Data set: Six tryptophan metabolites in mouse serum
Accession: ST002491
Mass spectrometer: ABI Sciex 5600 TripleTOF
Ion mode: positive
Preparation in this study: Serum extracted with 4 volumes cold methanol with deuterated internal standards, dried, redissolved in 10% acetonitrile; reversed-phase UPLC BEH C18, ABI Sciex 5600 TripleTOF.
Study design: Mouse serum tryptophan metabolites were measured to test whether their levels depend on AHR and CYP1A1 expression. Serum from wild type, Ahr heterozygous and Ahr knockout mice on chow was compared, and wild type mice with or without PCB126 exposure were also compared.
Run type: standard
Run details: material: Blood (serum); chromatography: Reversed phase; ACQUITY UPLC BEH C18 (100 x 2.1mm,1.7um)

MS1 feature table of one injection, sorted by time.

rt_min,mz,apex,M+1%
1.08,53.939,4.6e1,-
1.08,184.058,4.1e1,-
1.08,147.113,3.8e1,-
1.08,116.929,3.3e1,-
1.08,127.974,2.9e1,-
1.08,225.914,2.8e1,-
1.12,80.049,6.4e1,-
1.12,171.148,4.9e1,-
1.17,59.049,1.5e2,-
1.17,361.239,1.3e2,-
1.17,257.249,1.2e2,-
1.17,303.883,1.0e2,-
1.17,445.114,7.1e1,-
1.17,270.892,6.7e1,-
1.17,157.083,6.4e1,-
1.17,215.128,5.2e1,-
1.17,164.922,4.4e1,-
1.17,255.836,4.3e1,-
1.21,365.106,3.7e2,-
1.21,162.969,3.6e2,-
1.21,141.068,1.6e2,-
1.21,272.882,1.2e2,-
1.21,436.340,1.1e2,-
1.21,302.852,1.1e2,-
1.21,146.936,9.8e1,-
1.21,141.937,8.7e1,-
1.21,195.103,7.5e1,-
1.21,144.957,4.7e1,-
1.21,181.932,4.7e1,-
1.25,60.044,1.6e2,-
1.25,221.151,9.4e1,-
1.25,118.941,9.3e1,-
1.25,172.976,8.6e1,-
1.25,185.928,7.8e1,-
1.25,137.964,7.7e1,-
1.25,226.954,6.3e1,-
1.25,56.049,6.2e1,-
1.25,91.053,4.5e1,-
1.25,86.059,3.8e1,-
1.25,72.080,3.5e1,-
1.25,356.276,3.4e1,-
1.30,273.890,1.8e2,-
1.30,293.854,1.5e2,-
1.30,276.896,1.4e2,-
1.30,213.921,1.3e2,-
1.30,275.162,1.2e2,-
1.30,55.010,1.1e2,-
1.30,134.079,9.0e1,-
1.30,363.078,8.2e1,-
1.30,123.055,6.3e1,-
1.30,301.076,6.3e1,-
1.30,412.768,5.4e1,-
1.30,129.970,4.1e1,-
1.38,273.168,8.8e1,-
1.38,209.944,6.8e1,-
1.43,363.857,1.3e2,-
1.43,168.916,1.1e2,-
1.43,268.910,5.6e1,-
1.47,149.942,2.7e2,-
1.47,180.944,2.5e2,-
1.47,106.809,1.8e2,-
1.47,304.892,1.5e2,-
1.47,114.985,1.4e2,-
1.47,330.842,9.1e1,-
1.47,110.059,5.2e1,-
1.51,297.082,4.5e1,-
1.51,127.972,3.5e1,-
1.51,98.983,3.5e1,-
1.56,161.096,1.5e2,-
1.56,95.015,1.2e2,-
1.60,373.100,4.7e1,-
1.60,301.140,3.4e1,-
1.64,293.853,1.2e2,-
1.64,286.921,5.9e1,-
1.64,411.761,5.6e1,-
1.64,123.043,4.7e1,-
1.64,171.148,3.0e1,-
1.69,155.970,6.5e1,-
1.69,398.763,5.8e1,-
1.69,247.892,5.3e1,-
1.69,192.937,4.9e1,-
1.69,205.087,3.8e1,-
1.73,336.863,5.4e1,-
1.73,263.901,4.4e1,-
1.73,136.074,3.4e1,-
1.73,147.950,2.6e1,-
1.77,285.883,6.2e1,-
1.77,355.071,3.5e1,-
1.77,143.080,3.3e1,-
1.81,97.968,6.5e2,-
1.81,310.112,1.1e2,-
1.81,159.114,1.1e2,-
1.81,294.863,8.7e1,-
1.81,183.073,7.9e1,-
1.81,359.205,6.1e1,-
1.81,241.253,5.8e1,-
1.81,519.138,5.4e1,-
1.81,235.168,5.2e1,-
1.81,351.100,5.1e1,-
1.81,80.049,4.9e1,-
1.81,53.939,4.1e1,-
1.86,226.952,8.9e1,-
1.86,310.848,7.5e1,-
1.86,392.818,7.0e1,-
1.86,253.836,6.9e1,-
1.86,412.760,6.3e1,-
1.86,134.080,5.7e1,-
1.86,145.048,5.5e1,-
1.86,138.971,4.9e1,-
1.86,163.939,4.2e1,-
1.86,348.070,3.8e1,-
1.86,270.890,3.1e1,-
1.90,129.051,4.8e2,-
1.90,275.889,1.6e2,-
1.90,257.147,1.5e2,-
1.90,279.161,1.0e2,-
1.90,177.090,6.8e1,-
1.90,414.269,6.2e1,-
1.90,75.044,5.9e1,-
1.90,343.839,4.9e1,-
1.90,341.838,4.7e1,-
1.90,349.061,4.4e1,-
1.90,286.970,4.0e1,-
1.94,331.812,2.4e2,-
1.94,307.860,1.1e2,-
1.94,274.092,1.0e2,-
1.94,160.963,8.4e1,-
1.94,246.861,8.2e1,-
1.94,78.984,5.7e1,-
1.94,77.343,5.4e1,-
1.94,253.182,5.1e1,-
1.94,172.976,4.6e1,-
1.94,193.122,4.3e1,-
1.94,178.493,4.1e1,-
1.94,56.155,3.9e1,-
1.94,127.976,3.4e1,-
1.99,341.093,1.5e2,-
1.99,204.098,7.8e1,-
1.99,241.883,7.5e1,-
1.99,235.170,6.4e1,-
1.99,313.846,5.8e1,-
1.99,69.044,4.0e1,-
2.03,194.118,7.8e2,-
2.03,216.099,1.3e2,-
2.03,108.080,8.4e1,-
2.03,445.121,7.5e1,-
2.03,353.868,4.9e1,-
2.03,387.236,2.2e1,-
2.07,234.096,1.4e2,-
2.07,126.967,1.1e2,-
2.07,179.108,8.3e1,-
2.07,145.128,7.0e1,-
2.07,115.963,5.7e1,-
2.07,285.847,4.8e1,-
2.07,107.950,4.1e1,-
2.07,98.984,3.2e1,-
2.12,161.012,4.3e1,-
2.12,180.103,3.6e1,-
2.12,131.117,3.2e1,-
2.16,94.965,4.4e1,-
2.16,125.985,4.2e1,-
2.16,315.179,3.0e1,-
2.20,155.001,1.1e2,-
2.20,178.122,8.4e1,-
2.20,113.059,5.6e1,-
2.20,88.075,2.5e1,-
2.25,218.926,6.2e1,-
2.25,183.962,4.9e1,-
2.25,256.892,2.6e1,-
2.29,221.154,4.7e1,-
2.29,219.174,4.3e1,-
2.33,336.129,9.0e1,-
2.33,333.808,3.9e1,-
2.33,209.083,2.6e1,-
2.38,276.121,1.3e2,-
2.38,205.086,4.9e1,-
2.38,69.010,4.7e1,-
2.38,84.994,2.8e1,-
2.42,363.075,5.5e1,-
2.42,111.967,3.9e1,-
2.46,314.147,1.1e2,-
2.46,275.161,1.0e2,-
2.46,292.103,6.4e1,-
2.46,145.133,5.3e1,-
2.46,227.064,5.0e1,-
2.46,216.924,4.7e1,-
2.46,177.053,4.5e1,-
2.46,77.998,4.1e1,-
2.51,173.078,9.7e2,-
2.51,371.101,1.7e2,-
2.51,392.286,1.5e2,-
2.51,148.933,1.1e2,-
2.51,234.943,9.5e1,-
2.51,226.912,7.6e1,-
2.51,120.968,5.2e1,-
2.51,116.973,5.0e1,-
2.51,298.238,2.9e1,-
2.55,213.921,4.7e1,-
2.55,89.507,3.9e1,-
2.55,174.952,2.6e1,-
2.59,191.940,1.1e2,-
2.59,172.955,9.7e1,-
2.59,408.789,6.6e1,-
2.59,295.848,6.3e1,-
2.59,385.312,5.8e1,-
2.59,226.952,5.7e1,-
2.59,69.993,4.0e1,-
2.59,99.044,3.6e1,-
2.59,76.486,3.0e1,-
2.64,358.201,3.0e2,-
2.64,303.884,1.9e2,-
2.64,294.863,1.4e2,-
2.64,331.812,1.4e2,-
2.64,53.844,1.3e2,-
2.64,177.091,9.0e1,-
2.64,167.072,5.3e1,-
2.64,301.077,5.2e1,-
2.64,187.922,5.1e1,-
2.64,179.106,3.0e1,-
2.68,209.091,5.4e2,-
2.68,229.140,5.1e1,-
2.68,241.251,4.6e1,-
2.68,291.863,4.0e1,-
2.72,126.963,1.2e2,-
2.72,253.179,9.9e1,-
2.72,223.905,7.8e1,-
2.72,286.921,5.8e1,-
2.72,75.044,3.9e1,-
2.72,188.938,3.0e1,-
2.76,55.011,1.2e2,-
2.76,386.151,8.5e1,-
2.76,101.964,8.0e1,-
2.76,301.141,7.5e1,-
2.76,127.039,7.3e1,-
2.76,241.884,6.7e1,-
2.76,67.997,5.8e1,-
2.76,130.050,4.9e1,-
2.76,114.109,4.6e1,-
2.81,204.098,6.4e1,-
2.81,111.966,4.7e1,-
2.85,194.117,2.4e2,-
2.85,164.920,4.3e1,-
2.89,121.064,7.9e1,-
2.89,185.114,5.8e1,-
2.89,385.837,5.5e1,-
2.89,138.971,5.5e1,-
2.94,234.095,4.9e1,-
2.94,218.925,4.0e1,-
2.94,80.048,3.2e1,-
2.94,275.852,2.5e1,-
2.94,90.489,2.1e1,-
2.98,171.992,9.4e1,-
2.98,178.123,6.3e1,-
2.98,327.078,3.9e1,-
3.02,84.994,3.8e1,-
3.02,297.105,3.5e1,-
3.07,235.169,8.4e1,-
3.07,187.070,8.0e1,-
3.07,223.908,4.7e1,-
3.07,171.099,4.1e1,-
3.07,130.086,3.6e1,-
3.11,257.247,9.2e1,-
3.11,355.069,9.0e1,-
3.11,393.298,8.9e1,-
3.11,408.785,8.7e1,-
3.11,193.921,7.6e1,-
3.11,177.054,5.1e1,-
3.11,146.935,4.9e1,-
3.11,120.968,4.8e1,-
3.11,351.099,3.5e1,-
3.11,137.059,3.4e1,-
3.15,280.096,5.6e1,-
3.20,293.856,1.3e2,-
3.20,294.867,1.1e2,-
3.20,313.906,7.2e1,-
3.20,234.946,6.8e1,-
3.20,181.926,6.0e1,-
3.20,69.010,5.1e1,-
3.20,217.858,4.7e1,-
3.20,125.985,3.4e1,-
3.24,331.811,1.4e2,-
3.24,445.122,1.0e2,-
3.24,186.980,9.7e1,-
3.24,223.096,9.4e1,-
3.24,109.943,8.3e1,-
3.24,187.924,8.1e1,-
3.24,144.067,8.1e1,-
3.24,126.960,7.8e1,-
3.24,72.080,7.7e1,-
3.24,125.964,5.6e1,-
3.24,273.167,5.2e1,-
3.24,108.080,4.9e1,-
3.33,217.104,1.1e3,9
3.33,195.122,1.1e2,-
3.33,181.091,8.2e1,-
3.33,253.180,5.0e1,-
3.37,295.853,9.8e1,-
3.37,361.235,9.5e1,-
3.37,304.893,9.3e1,-
3.37,241.882,6.1e1,-
3.37,285.880,6.0e1,-
3.37,185.116,5.3e1,-
3.37,192.939,4.4e1,-
3.37,140.961,3.4e1,-
3.37,233.078,3.2e1,-
3.41,157.084,1.7e2,-
3.41,110.060,1.3e2,-
3.41,182.985,1.2e2,-
3.41,124.085,1.1e2,-
3.41,193.122,9.6e1,-
3.41,67.022,8.6e1,-
3.41,69.016,6.4e1,-
3.41,88.075,5.4e1,-
3.41,155.069,4.0e1,-
3.46,255.059,5.4e2,25
3.46,384.311,2.5e2,30
3.46,355.108,1.6e2,-
3.46,81.937,1.4e2,-
3.46,279.157,1.3e2,-
3.46,211.095,1.0e2,-
3.46,348.886,9.7e1,-
3.46,414.268,9.2e1,-
3.46,87.943,8.8e1,-
3.46,310.111,8.1e1,-
3.46,197.078,6.8e1,-
3.46,205.087,5.5e1,-
3.46,139.074,4.9e1,-
3.46,143.081,4.1e1,-
3.46,84.045,3.8e1,-
3.50,113.963,3.5e2,-
3.50,275.888,1.6e2,-
3.50,161.013,1.0e2,-
3.50,245.893,1.0e2,-
3.50,195.101,8.8e1,-
3.50,183.072,8.6e1,-
3.50,226.951,8.6e1,-
3.54,140.991,7.4e1,-
3.54,185.923,6.7e1,-
3.58,55.011,1.2e2,-
3.58,437.344,5.3e1,-
3.63,90.507,3.3e1,-
3.63,179.068,2.3e1,-
3.67,206.044,3.4e2,-
3.67,314.147,7.2e1,-
3.67,610.182,4.7e1,-
3.67,76.486,4.3e1,-
3.67,273.890,3.1e1,-
3.71,386.152,5.7e1,-
3.76,385.313,1.2e2,-
3.76,336.126,6.5e1,-
3.76,276.119,5.3e1,-
3.76,151.111,4.0e1,-
3.76,53.938,4.0e1,-
3.76,184.924,3.8e1,-
3.76,123.079,3.7e1,-
3.80,126.963,2.9e2,-
3.80,68.993,2.2e2,-
3.80,163.075,1.9e2,-
3.80,371.315,1.6e2,-
3.80,241.884,1.4e2,-
3.80,167.916,1.2e2,-
3.80,110.960,1.1e2,-
3.80,327.078,1.1e2,-
3.80,123.965,1.0e2,-
3.80,127.038,8.1e1,-
3.80,263.900,6.9e1,-
3.80,221.080,5.0e1,-
3.80,131.118,4.4e1,-
3.84,286.920,5.4e1,-
3.84,296.863,5.4e1,-
3.84,241.252,5.3e1,-
3.84,375.852,5.0e1,-
3.84,144.100,3.4e1,-
3.84,56.049,2.6e1,-
3.84,136.111,2.6e1,-
3.89,311.117,1.1e2,-
3.89,67.998,7.3e1,-
3.89,137.964,6.6e1,-
3.89,301.077,6.4e1,-
3.89,253.836,6.1e1,-
3.89,363.075,6.0e1,-
3.89,348.072,5.8e1,-
3.89,83.940,5.7e1,-
3.89,171.063,5.3e1,-
3.89,83.497,4.0e1,-
3.93,178.122,5.0e1,-
3.93,377.090,4.5e1,-
3.93,120.967,3.4e1,-
3.93,117.958,2.6e1,-
3.97,261.131,7.5e2,-
3.97,284.206,2.8e2,-
3.97,239.147,1.1e2,-
4.02,209.942,1.1e2,-
4.02,73.944,7.1e1,-
4.02,83.060,4.2e1,-
4.02,135.927,2.7e1,-
4.06,157.083,7.2e2,-
4.06,122.963,5.4e2,-
4.06,436.341,1.2e2,-
4.06,351.100,1.2e2,-
